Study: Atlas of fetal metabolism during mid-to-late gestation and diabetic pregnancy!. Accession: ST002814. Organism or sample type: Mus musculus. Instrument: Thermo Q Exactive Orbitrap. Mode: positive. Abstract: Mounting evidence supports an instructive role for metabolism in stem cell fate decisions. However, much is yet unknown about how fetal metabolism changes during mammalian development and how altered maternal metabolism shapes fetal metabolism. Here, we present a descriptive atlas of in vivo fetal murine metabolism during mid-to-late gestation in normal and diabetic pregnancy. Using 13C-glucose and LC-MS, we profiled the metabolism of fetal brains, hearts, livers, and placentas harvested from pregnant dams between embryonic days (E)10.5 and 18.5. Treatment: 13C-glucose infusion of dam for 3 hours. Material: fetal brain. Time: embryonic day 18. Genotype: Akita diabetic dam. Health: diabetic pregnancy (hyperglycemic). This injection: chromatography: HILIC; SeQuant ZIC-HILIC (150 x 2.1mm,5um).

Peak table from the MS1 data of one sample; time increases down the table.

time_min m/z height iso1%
11.73 188.1384 2.1e4 -
11.73 585.9566 1.7e4 -
11.73 243.1565 1.6e4 -
11.73 164.1273 1.2e4 -
11.73 223.0892 1.2e4 -
11.73 143.0479 7.9e3 -
11.73 565.9730 7.9e3 -
11.73 96.9573 7.4e3 -
11.73 200.1273 7.4e3 -
11.73 331.0005 7.2e3 -
11.73 288.2517 6.4e3 -
11.73 226.1789 6.1e3 -
11.79 988.7057 1.7e4 -
11.79 545.9616 1.4e4 -
11.79 221.0162 9.5e3 -
11.79 116.1068 8.2e3 -
11.79 166.9742 8.2e3 -
11.79 227.1993 7.3e3 -
11.79 184.1325 6.3e3 -
11.85 220.9240 2.3e4 -
11.85 988.6458 1.5e4 -
11.85 291.0671 1.2e4 -
11.85 618.0700 1.1e4 -
11.85 319.1591 9.4e3 -
11.85 254.1598 9.0e3 -
11.85 226.9353 8.0e3 -
11.85 242.9059 6.8e3 -
11.85 170.1280 6.8e3 -
11.85 201.1226 6.2e3 -
11.85 280.9825 6.0e3 -
11.85 394.1866 5.5e3 -
11.91 262.9056 8.5e3 -
11.91 198.0063 6.4e3 -
11.96 142.9475 8.7e4 -
11.96 164.9293 4.0e4 -
11.96 144.9268 2.2e4 -
11.96 160.1073 1.2e4 -
11.96 487.2108 9.9e3 -
11.96 193.0010 8.3e3 -
11.96 180.9032 7.3e3 -
11.96 197.1527 6.0e3 -
11.96 351.9354 5.9e3 -
12.02 325.1586 7.0e4 16
12.02 128.9531 5.2e4 -
12.02 137.9833 2.7e4 -
12.02 256.0577 2.2e4 -
12.02 223.9533 2.1e4 -
12.02 217.9490 1.9e4 -
12.02 201.9719 1.9e4 -
12.02 168.9453 1.8e4 -
12.02 163.0321 1.8e4 -
12.02 347.1404 1.6e4 -
12.02 274.0556 1.5e4 -
12.02 202.9207 1.5e4 -
12.02 162.9062 1.1e4 -
12.02 277.0935 1.0e4 -
12.02 198.9425 7.5e3 -
12.02 92.0707 7.1e3 -
12.02 223.9852 6.1e3 -
12.02 184.8883 5.9e3 -
12.02 118.0816 5.0e3 -
12.08 193.0939 5.6e4 -
12.08 203.0057 4.0e4 -
12.08 122.0060 3.7e4 -
12.08 261.1196 3.6e4 -
12.08 120.9719 2.9e4 -
12.08 209.0680 2.6e4 -
12.08 186.9432 2.6e4 -
12.08 242.9981 1.7e4 -
12.08 203.1496 1.6e4 -
12.08 203.9549 1.5e4 -
12.08 162.9283 1.4e4 -
12.08 203.0518 1.2e4 -
12.08 222.9197 1.2e4 -
12.08 197.0077 9.9e3 -
12.08 202.0676 9.5e3 -
12.08 290.0330 9.2e3 -
12.08 196.1171 6.6e3 -
12.14 275.0895 2.1e4 -
12.14 197.0160 1.5e4 -
12.14 354.0340 1.3e4 -
12.14 405.1974 1.1e4 -
12.14 219.9821 9.7e3 -
12.14 239.9311 8.9e3 -
12.14 273.9585 6.3e3 -
12.14 215.0755 5.5e3 -
12.20 212.0324 1.1e4 -
12.25 250.0496 1.1e5 -
12.25 231.0681 3.7e4 -
12.25 266.0773 3.0e4 -
12.25 236.0720 2.8e4 -
12.25 249.0660 2.8e4 -
12.25 445.1630 1.1e4 -
12.25 198.0002 1.1e4 -
12.25 330.2007 6.7e3 -
12.31 315.1986 1.1e5 -
12.31 185.0679 8.6e4 -
12.31 84.0806 7.3e4 -
12.31 337.1804 7.1e4 -
12.31 251.1338 6.7e4 -
